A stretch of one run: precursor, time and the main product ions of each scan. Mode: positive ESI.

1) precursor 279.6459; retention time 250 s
-----
118.9217 [100]
81.0672 [92]
91.0560 [90]
240.0975 [87]
86.0965 [81]
232.1328 [79]
245.0760 [75]
182.0375 [71]
212.9987 [65]
115.0115 [63]
266.1414 [63]
184.0677 [62]
252.9528 [58]
150.0382 [56]
200.8369 [56]
207.0532 [56]
237.0576 [56]
211.0717 [54]
271.1306 [52]
245.1313 [50]
250.2403 [50]
203.0729 [48]
211.9137 [48]
-----

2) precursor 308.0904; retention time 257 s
-----
184.0737 [100]
240.0981 [97]
232.9958 [44]
248.9742 [36]
136.9276 [34]
154.9806 [32]
181.0262 [29]
152.9413 [27]
292.0964 [26]
172.9910 [26]
98.0568 [22]
151.0327 [21]
181.9645 [21]
77.9385 [20]
279.9902 [20]
180.0496 [19]
197.0444 [19]
277.1395 [19]
285.0647 [19]
266.9836 [18]
207.1221 [17]
267.0529 [16]
295.1934 [16]
134.9766 [16]
236.1472 [16]
274.0679 [15]
212.9943 [15]
131.0325 [14]
138.0507 [14]
177.0710 [14]
215.0503 [14]
297.1549 [14]
84.9602 [14]
225.1484 [14]
296.1399 [14]
-----

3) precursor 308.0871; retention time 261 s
-----
285.0723 [100]
286.0763 [44]
303.0851 [39]
240.0998 [20]
287.0774 [19]
267.0634 [16]
248.9747 [15]
286.1659 [14]
136.9715 [14]
233.0102 [13]
230.9579 [12]
248.2678 [11]
268.7199 [11]
152.0345 [11]
240.0217 [11]
93.0405 [11]
267.8745 [11]
169.0435 [10]
118.9184 [10]
271.9955 [10]
170.9583 [9]
215.0575 [9]
167.0316 [9]
274.0835 [9]
277.2187 [9]
287.7319 [9]
292.0984 [9]
191.9845 [9]
247.1292 [9]
191.0121 [8]
243.9651 [8]
75.0269 [8]
151.0380 [8]
216.0596 [8]
299.7315 [8]
154.9337 [7]
-----

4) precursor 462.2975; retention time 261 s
-----
462.2926 [100]
290.2813 [31]
388.2484 [17]
291.2847 [14]
173.0246 [13]
453.5544 [13]
213.0530 [13]
341.3129 [12]
444.2839 [12]
279.9362 [11]
316.9434 [11]
93.0682 [11]
308.0948 [11]
290.9511 [10]
147.1126 [10]
453.2207 [10]
163.0005 [10]
452.2379 [10]
105.0680 [9]
229.9467 [9]
230.0988 [9]
176.1116 [8]
301.9946 [8]
395.0905 [8]
424.2260 [8]
205.0385 [8]
343.1272 [8]
120.0815 [7]
155.0095 [7]
167.0795 [7]
179.0125 [7]
295.9734 [7]
373.0111 [7]
407.7346 [7]
247.2313 [7]
411.4670 [7]
-----

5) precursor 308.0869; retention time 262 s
-----
285.0714 [100]
303.0826 [28]
308.0833 [21]
248.9729 [18]
136.9742 [17]
266.9818 [17]
286.0652 [13]
274.0853 [12]
295.1420 [11]
277.1537 [11]
295.1938 [10]
125.0154 [9]
171.0328 [9]
153.9461 [9]
304.0982 [9]
240.1047 [9]
79.0199 [8]
170.9485 [8]
206.9772 [8]
215.0507 [8]
172.9511 [8]
293.1049 [8]
82.9422 [7]
136.9318 [7]
155.1410 [7]
155.9333 [7]
180.9868 [7]
232.9962 [7]
241.0403 [7]
267.0636 [7]
272.0659 [7]
95.0165 [7]
192.9569 [7]
294.8616 [7]
210.0869 [7]
248.9241 [7]
-----

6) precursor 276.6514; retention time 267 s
-----
184.0762 [100]
210.9617 [46]
104.1076 [45]
193.9718 [32]
97.0994 [31]
162.9463 [31]
221.0896 [29]
172.9472 [28]
251.7879 [28]
228.9651 [26]
244.9510 [26]
226.0118 [24]
255.0155 [24]
181.9644 [23]
198.9641 [23]
198.9896 [23]
255.9963 [23]
216.9790 [22]
252.9555 [21]
154.9407 [19]
214.9331 [19]
229.9966 [15]
275.1136 [15]
-----

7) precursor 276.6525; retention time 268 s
-----
184.0743 [100]
156.9837 [45]
158.0369 [45]
185.0768 [45]
124.9896 [39]
232.9540 [39]
275.1103 [36]
236.0842 [35]
136.9297 [33]
267.7828 [33]
104.1089 [31]
153.1339 [31]
268.1438 [30]
174.9840 [29]
258.9366 [28]
119.0846 [27]
208.0016 [27]
81.0585 [25]
133.0997 [25]
175.1165 [25]
240.1031 [24]
270.9455 [24]
189.1320 [20]
241.1050 [20]
252.9477 [19]
274.0146 [19]
112.9857 [18]
231.9537 [17]
255.0060 [17]
273.1384 [14]
-----

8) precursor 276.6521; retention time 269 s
-----
256.0060 [100]
268.1558 [100]
267.8868 [95]
184.0669 [92]
259.0108 [86]
170.9677 [81]
202.0482 [81]
255.0371 [81]
263.1316 [81]
162.9310 [76]
275.0898 [76]
162.9462 [73]
195.9978 [68]
104.1070 [65]
193.0024 [62]
238.9891 [62]
207.1044 [59]
131.0839 [57]
180.1074 [57]
194.0340 [51]
214.9406 [51]
199.0941 [49]
244.9493 [49]
167.0344 [43]
216.0788 [38]
226.9433 [35]
269.9740 [35]
228.9749 [32]
-----

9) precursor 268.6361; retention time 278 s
-----
104.1084 [100]
167.0486 [82]
184.0722 [81]
258.9748 [71]
244.9496 [52]
143.0312 [48]
109.0924 [45]
114.0112 [45]
159.1205 [44]
256.9662 [44]
180.9125 [42]
139.9158 [41]
156.9803 [41]
197.1237 [40]
152.9900 [38]
95.0841 [37]
182.9291 [36]
188.9277 [36]
192.9529 [36]
86.0964 [34]
156.0082 [34]
182.1032 [34]
162.9432 [33]
154.9364 [32]
211.1126 [32]
97.1000 [30]
200.1150 [30]
244.0285 [29]
253.1308 [29]
-----

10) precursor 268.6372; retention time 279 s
-----
184.0738 [100]
95.0861 [72]
124.9997 [70]
104.1079 [61]
111.1162 [61]
153.1289 [61]
246.9878 [61]
149.0110 [59]
83.0883 [56]
189.9627 [54]
196.9264 [54]
251.2104 [54]
203.9140 [52]
186.9993 [48]
207.0239 [48]
198.9675 [41]
210.9593 [41]
109.1011 [39]
170.9118 [39]
182.9562 [39]
247.1239 [39]
135.0075 [37]
213.9575 [37]
240.0996 [37]
250.1435 [37]
-----

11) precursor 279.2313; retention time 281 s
-----
279.2346 [100]
95.0850 [41]
81.0677 [32]
248.1400 [29]
94.8758 [28]
240.9589 [27]
252.8676 [26]
244.2245 [25]
165.1616 [23]
223.1667 [23]
246.9787 [22]
246.0665 [21]
157.1039 [21]
190.9684 [21]
237.9200 [21]
194.9783 [20]
194.1027 [19]
224.1673 [19]
182.1264 [18]
112.9872 [17]
214.9636 [17]
188.9111 [16]
237.0069 [16]
185.0492 [15]
240.0165 [15]
111.0784 [14]
193.1263 [14]
259.8105 [14]
137.1296 [14]
195.1371 [14]
219.1773 [14]
-----

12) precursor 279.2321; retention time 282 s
-----
136.9329 [100]
279.2326 [90]
154.9420 [79]
95.0836 [78]
184.0720 [76]
162.9369 [74]
108.0901 [71]
172.9524 [71]
149.0193 [62]
167.0443 [62]
118.9235 [60]
89.0604 [59]
220.1357 [59]
147.1228 [57]
269.1331 [55]
115.0719 [53]
237.0304 [53]
195.1460 [52]
168.9232 [48]
240.0816 [48]
116.0023 [45]
205.0838 [43]
253.1648 [43]
111.1160 [41]
193.9514 [41]
215.0213 [41]
211.9809 [40]
220.1070 [40]
180.9460 [38]
190.9678 [38]
192.9526 [38]
201.0447 [38]
173.1255 [36]
175.1473 [36]
177.1662 [36]
239.9946 [36]
-----

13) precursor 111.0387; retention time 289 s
-----
87.0036 [100]
96.0088 [53]
99.0128 [14]
106.0123 [11]
97.0047 [10]
109.0415 [9]
77.9997 [8]
100.9405 [8]
97.0282 [6]
-----

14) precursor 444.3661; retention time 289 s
-----
444.3685 [100]
336.3416 [18]
390.1203 [17]
193.1376 [17]
321.2129 [15]
188.9225 [14]
410.7241 [14]
311.0720 [14]
365.1957 [14]
85.0280 [13]
357.2328 [13]
184.0709 [12]
306.0463 [12]
322.8527 [12]
231.9740 [11]
406.2458 [10]
364.0197 [10]
384.2257 [10]
181.8878 [9]
361.8847 [9]
405.1281 [9]
419.1684 [9]
408.2104 [9]
168.9106 [8]
243.9060 [8]
255.1585 [8]
266.2398 [8]
367.2776 [8]
189.0038 [7]
294.9596 [7]
361.2003 [7]
307.0283 [6]
403.7477 [6]
87.0981 [5]
286.9696 [5]
294.8809 [5]
-----

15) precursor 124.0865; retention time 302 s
-----
124.0847 [100]
113.9652 [6]
-----

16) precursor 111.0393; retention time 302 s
-----
87.0054 [100]
88.0255 [70]
96.0096 [69]
99.0157 [62]
100.0159 [56]
105.0101 [32]
109.0332 [29]
106.0127 [23]
-----

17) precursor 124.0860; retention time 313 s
-----
124.0849 [100]
100.9524 [11]
113.9633 [7]
115.9420 [6]
-----

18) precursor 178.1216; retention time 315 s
-----
178.1196 [100]
101.0057 [26]
159.0094 [14]
119.0474 [12]
152.9647 [12]
101.9526 [11]
164.0603 [10]
155.9742 [10]
162.9741 [8]
-----

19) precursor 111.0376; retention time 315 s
-----
96.0088 [100]
87.0039 [98]
106.0137 [38]
77.9991 [37]
99.0133 [16]
102.0390 [15]
108.0057 [15]
99.1190 [14]
88.0024 [12]
101.9464 [12]
-----

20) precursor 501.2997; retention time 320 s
-----
461.2637 [100]
501.3004 [37]
341.3069 [35]
462.2605 [15]
470.7842 [12]
419.0147 [8]
195.0047 [7]
342.3058 [7]
477.2305 [7]
285.2799 [6]
478.2388 [6]
163.9960 [6]
496.2447 [5]
308.9401 [5]
352.6729 [5]
443.2512 [5]
145.9995 [5]
382.3005 [5]
392.7134 [5]
172.9442 [4]
462.1325 [4]
477.5849 [4]
495.2386 [4]
401.0325 [4]
497.2993 [4]
95.0876 [4]
247.0742 [4]
461.1889 [4]
471.7734 [4]
472.7625 [4]
479.7649 [4]
481.2769 [4]
215.9916 [4]
421.2079 [4]
161.9615 [3]
-----

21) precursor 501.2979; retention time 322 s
-----
461.2629 [100]
341.3043 [43]
501.3025 [31]
195.0022 [22]
462.2632 [19]
443.2515 [17]
470.7683 [15]
477.2316 [13]
176.9898 [10]
228.9734 [10]
172.9525 [9]
290.9269 [9]
136.9295 [8]
342.3030 [8]
164.0072 [8]
212.1028 [8]
308.9452 [7]
341.0899 [7]
443.2152 [7]
134.9023 [7]
192.9500 [7]
123.1158 [7]
442.1148 [7]
463.2592 [6]
463.7665 [6]
479.7287 [6]
485.5107 [6]
105.0623 [6]
460.8848 [6]
326.9578 [6]
334.9178 [6]
204.0189 [6]
267.2737 [6]
285.2863 [5]
154.9339 [5]
291.0515 [5]
-----

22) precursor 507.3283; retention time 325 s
-----
507.3270 [100]
504.3071 [13]
505.3104 [12]
461.2635 [10]
88.0386 [3]
462.2775 [3]
341.3005 [2]
443.2516 [2]
470.3713 [2]
104.1039 [2]
184.0748 [2]
367.2003 [2]
427.1920 [2]
470.6920 [2]
317.1790 [2]
335.1456 [2]
291.1701 [2]
230.1107 [2]
299.6755 [2]
369.3036 [2]
215.7811 [2]
387.2741 [2]
485.2805 [2]
505.2634 [2]
159.0106 [2]
313.1979 [2]
366.0727 [2]
457.7844 [2]
125.0025 [2]
163.0163 [2]
458.3115 [2]
182.0173 [2]
276.1697 [2]
342.3113 [2]
491.2620 [2]
122.8924 [1]
-----

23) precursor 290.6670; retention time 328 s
-----
184.0733 [100]
282.1667 [77]
232.9579 [44]
144.0742 [33]
269.9696 [32]
106.0391 [31]
288.9915 [30]
131.0026 [27]
170.9573 [27]
171.9869 [27]
212.9709 [27]
241.0978 [27]
213.0575 [24]
250.9614 [24]
258.0350 [24]
272.0630 [24]
145.9113 [23]
154.9985 [22]
157.1009 [22]
180.9578 [22]
259.1201 [22]
214.9458 [21]
273.2083 [21]
283.9603 [21]
244.9417 [20]
207.0857 [19]
248.9716 [18]
210.9698 [17]
255.1117 [17]
285.1531 [12]
-----

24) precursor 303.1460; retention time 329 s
-----
291.1691 [100]
299.6750 [54]
172.9532 [49]
211.2056 [46]
136.9303 [43]
104.1086 [41]
184.0652 [34]
283.1217 [26]
128.1329 [24]
292.1368 [23]
88.0414 [23]
201.1681 [22]
286.0101 [22]
282.1699 [19]
178.0477 [18]
105.1113 [18]
210.9682 [18]
240.0950 [17]
274.1569 [17]
291.1412 [17]
292.1049 [17]
246.9883 [17]
96.0910 [16]
290.8917 [16]
127.1458 [16]
191.9653 [16]
81.0711 [15]
154.9444 [15]
240.0256 [14]
285.2522 [14]
303.1418 [14]
-----

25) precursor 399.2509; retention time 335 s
-----
399.2507 [100]
372.2456 [10]
340.9303 [10]
293.2476 [9]
330.1593 [9]
296.2533 [9]
393.2927 [8]
87.0502 [8]
184.0750 [8]
378.9968 [8]
271.1528 [7]
337.1993 [7]
348.1572 [7]
149.0067 [7]
279.1457 [7]
291.1700 [7]
233.1184 [7]
352.2198 [7]
379.2541 [7]
335.1974 [6]
264.2634 [6]
307.2042 [6]
347.2041 [6]
315.1416 [5]
276.1579 [5]
353.1615 [4]
300.8883 [4]
297.1221 [3]
-----

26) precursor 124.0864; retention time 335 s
-----
124.0865 [100]
79.0545 [5]
-----

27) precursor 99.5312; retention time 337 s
-----
87.0040 [100]
96.0097 [96]
79.0198 [44]
86.9877 [42]
83.9974 [35]
88.0032 [18]
-----

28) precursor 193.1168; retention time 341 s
-----
135.0440 [100]
150.0666 [25]
168.9478 [25]
93.0674 [16]
169.0357 [14]
-----

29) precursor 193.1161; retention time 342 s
-----
135.0443 [100]
167.0252 [48]
193.1188 [38]
136.1277 [22]
135.1212 [21]
83.0838 [19]
109.8453 [18]
123.1120 [17]
131.9729 [16]
169.9451 [14]
149.0157 [12]
149.1340 [12]
-----

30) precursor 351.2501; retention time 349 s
-----
351.2456 [100]
349.1837 [17]
311.1904 [7]
164.9804 [7]
311.2563 [7]
246.9196 [6]
235.8073 [6]
191.1699 [6]
341.0373 [6]
151.0718 [6]
261.2137 [6]
343.3147 [6]
181.1199 [5]
265.2675 [5]
321.9240 [5]
243.2163 [5]
309.8403 [5]
155.1082 [5]
210.8504 [5]
329.1946 [5]
214.0691 [5]
136.9761 [4]
248.9727 [4]
262.2144 [3]
334.1152 [3]
173.9639 [3]
308.9688 [3]
329.1489 [3]
-----

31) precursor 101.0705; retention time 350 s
-----
101.0722 [100]
95.0111 [11]
83.0493 [7]
89.0264 [7]
-----

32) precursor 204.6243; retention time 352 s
-----
193.1150 [100]
131.0006 [57]
149.0117 [52]
184.1147 [39]
167.0210 [23]
135.1196 [15]
198.9882 [15]
202.1151 [14]
137.0121 [13]
97.0609 [12]
109.1033 [12]
172.0285 [12]
122.0889 [11]
121.0791 [10]
149.1283 [10]
203.0898 [10]
181.0108 [10]
195.0911 [10]
200.9403 [9]
96.0884 [9]
95.0815 [9]
84.9574 [8]
132.0025 [6]
162.0027 [6]
193.2167 [6]
151.1431 [5]
-----

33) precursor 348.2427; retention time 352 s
-----
348.2467 [100]
311.1974 [34]
223.0448 [24]
329.2031 [22]
293.1802 [22]
226.0856 [21]
149.0142 [17]
131.0039 [17]
99.0781 [15]
93.0717 [14]
228.1156 [14]
315.1823 [14]
223.1486 [12]
230.1370 [12]
293.2532 [11]
329.2701 [11]
269.1382 [11]
319.8671 [10]
346.3494 [10]
137.1331 [9]
172.1172 [9]
249.0164 [9]
339.1493 [9]
311.2411 [7]
312.1973 [7]
164.9873 [7]
299.9818 [7]
241.9663 [6]
239.7576 [5]
-----

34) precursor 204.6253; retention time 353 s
-----
193.1167 [100]
167.0186 [31]
149.0087 [24]
131.0005 [21]
202.1263 [13]
184.1073 [12]
197.9670 [12]
100.9916 [11]
113.9666 [11]
132.9956 [9]
74.9742 [8]
153.1261 [8]
180.9812 [8]
163.1478 [8]
116.9777 [7]
125.0987 [7]
192.0144 [7]
198.9634 [6]
162.9758 [6]
171.1146 [5]
185.0304 [5]
190.1207 [5]
185.0722 [4]
-----

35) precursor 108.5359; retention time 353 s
-----
87.0027 [100]
86.0062 [70]
98.0200 [70]
105.0117 [61]
95.0126 [39]
99.9502 [34]
85.9715 [31]
-----

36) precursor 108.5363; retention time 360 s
-----
98.0143 [100]
87.0028 [95]
104.0131 [52]
95.0103 [48]
78.0134 [44]
-----

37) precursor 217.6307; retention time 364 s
-----
130.9996 [100]
149.0133 [85]
197.1217 [65]
206.1226 [44]
167.0237 [43]
199.0177 [15]
199.0666 [14]
157.0257 [14]
97.1019 [12]
154.0424 [12]
95.0886 [11]
107.0839 [11]
98.9730 [10]
122.1050 [9]
81.0691 [8]
84.9622 [8]
194.9882 [8]
144.9208 [8]
173.0857 [7]
213.9985 [5]
215.1666 [5]
-----

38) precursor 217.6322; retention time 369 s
-----
206.1233 [100]
149.0135 [72]
197.1186 [70]
131.0019 [58]
81.0714 [35]
167.0242 [27]
95.0838 [23]
215.1305 [14]
139.0726 [10]
207.1311 [9]
132.9484 [9]
98.9734 [9]
194.9766 [9]
134.9854 [8]
112.9973 [7]
167.1474 [7]
85.0640 [7]
135.1084 [7]
172.9408 [7]
133.9317 [6]
147.0996 [6]
100.9890 [6]
168.0277 [6]
177.1586 [6]
119.0874 [5]
141.1046 [5]
168.9603 [5]
167.9020 [4]
-----

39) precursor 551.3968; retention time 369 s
-----
374.2581 [100]
374.7598 [31]
337.2040 [22]
375.2578 [11]
243.1477 [7]
551.3950 [7]
131.0010 [7]
197.1231 [7]
149.0133 [5]
374.7198 [5]
371.2227 [5]
319.1901 [4]
338.2056 [4]
177.1114 [4]
223.0437 [4]
375.7710 [3]
206.1047 [3]
-----

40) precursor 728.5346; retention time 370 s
-----
377.2643 [100]
374.2561 [20]
551.3989 [16]
378.2688 [16]
374.7581 [14]
551.8989 [9]
184.0717 [5]
337.1998 [5]
243.1432 [4]
-----

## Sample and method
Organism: Mus musculus
MS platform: maXis
Project: CalTech murine model autism study
Keywords: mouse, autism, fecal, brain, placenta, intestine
